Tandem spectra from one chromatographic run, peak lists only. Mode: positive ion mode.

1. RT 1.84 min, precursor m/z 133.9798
133.979 ... 100
124.976 ... 38
116.932 ... 15

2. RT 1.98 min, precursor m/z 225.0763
225.079 ... 100
207.990 ... 5
207.062 ... 9
199.022 ... 8
185.972 ... 7
184.969 ... 44
174.984 ... 17
172.968 ... 6
166.957 ... 9
156.971 ... 12
138.961 ... 6

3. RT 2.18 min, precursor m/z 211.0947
184.962 ... 5
172.970 ... 7
163.961 ... 4
162.007 ... 4
151.987 ... 4
143.989 ... 9
142.984 ... 100
133.978 ... 48
125.985 ... 8
124.974 ... 14
115.970 ... 8
106.962 ... 6
97.957 ... 5
84.957 ... 14

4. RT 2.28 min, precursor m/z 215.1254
215.124 ... 100
200.947 ... 5
173.967 ... 5
162.006 ... 7
143.989 ... 10
142.984 ... 23
134.979 ... 6
125.983 ... 14
102.968 ... 8
84.957 ... 20

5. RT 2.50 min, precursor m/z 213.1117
213.108 ... 23
211.093 ... 22
209.951 ... 4
200.947 ... 5
174.982 ... 4
172.969 ... 13
163.961 ... 3
162.007 ... 5
151.991 ... 4
151.073 ... 4
144.983 ... 3
143.990 ... 11
142.985 ... 100
133.980 ... 41
125.985 ... 10
124.975 ... 10
115.969 ... 4
106.961 ... 8
102.969 ... 3
84.957 ... 18

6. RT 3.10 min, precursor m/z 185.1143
185.116 ... 7
174.978 ... 3
172.967 ... 12
170.963 ... 4
163.964 ... 5
151.988 ... 6
144.981 ... 7
143.986 ... 7
142.984 ... 100
134.976 ... 3
133.980 ... 41
124.974 ... 10
115.970 ... 6
106.962 ... 12
97.958 ... 6

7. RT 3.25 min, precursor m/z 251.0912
251.090 ... 100
249.107 ... 7
247.082 ... 6
234.951 ... 14
216.943 ... 5
209.955 ... 4
200.950 ... 11
198.933 ... 7
172.968 ... 7

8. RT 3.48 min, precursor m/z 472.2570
472.256 ... 100
469.759 ... 2
469.246 ... 5
446.848 ... 2

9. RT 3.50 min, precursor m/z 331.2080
331.207 ... 100
329.193 ... 20
300.899 ... 3
299.905 ... 6
290.893 ... 3
269.921 ... 4

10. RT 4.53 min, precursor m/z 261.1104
261.110 ... 100
244.932 ... 3
180.946 ... 3
172.970 ... 4
142.984 ... 13
133.980 ... 6

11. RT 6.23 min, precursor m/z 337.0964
317.934 ... 25
314.925 ... 25
312.927 ... 100
294.919 ... 81
276.910 ... 55

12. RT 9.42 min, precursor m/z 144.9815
133.959 ... 8
131.961 ... 14
123.964 ... 35
122.969 ... 2
121.966 ... 100
105.954 ... 3
103.954 ... 14
